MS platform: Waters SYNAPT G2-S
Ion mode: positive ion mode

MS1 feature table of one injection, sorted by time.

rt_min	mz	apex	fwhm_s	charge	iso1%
5.14	660.346	4.1e2	5	-	-
5.14	156.974	3.2e2	14	-	-
5.14	304.903	3.2e2	18	-	-
5.16	287.118	1.5e3	8	-	-
5.16	268.112	9.0e2	8	-	-
5.16	245.096	8.6e2	8	-	-
5.16	344.153	4.6e2	8	-	-
5.16	227.086	3.7e2	8	-	-
5.16	209.137	3.3e2	10	-	-
5.16	247.091	3.2e2	9	-	-
5.18	255.080	5.2e2	8	-	-
5.18	301.107	3.8e2	5	-	-
5.19	273.091	9.4e2	8	-	-
5.19	218.977	9.1e2	99	-	-
5.19	305.063	4.9e2	5	-	-
5.19	334.909	3.6e2	10	-	-
5.19	527.170	3.4e2	8	-	-
5.21	240.160	1.3e3	4	-	-
5.21	241.075	8.2e2	8	-	-
5.21	396.239	7.2e2	4	-	-
5.21	225.111	5.2e2	6	-	-
5.23	269.081	2.4e3	6	-	-
5.23	173.077	3.2e2	6	-	-
5.24	181.986	3.8e2	29	-	-
5.24	280.096	3.4e2	11	-	-
5.28	285.075	1.7e3	4	-	-
5.30	141.959	1.1e3	156	-	-
5.30	250.977	3.5e2	6	-	-
5.31	218.939	3.5e2	43	-	-
5.31	235.133	3.3e2	8	-	-
5.36	251.162	5.0e3	5	-	-
5.36	227.086	9.9e2	5	-	-
5.36	301.107	8.3e2	6	-	-
5.38	287.118	3.2e3	5	-	-
5.38	241.075	2.4e3	5	-	-
5.38	273.091	1.9e3	6	-	-
5.38	255.081	1.4e3	5	-	-
5.38	245.097	1.3e3	6	-	-
5.43	116.977	4.4e3	164	-	-
5.44	149.060	5.6e3	4	-	-
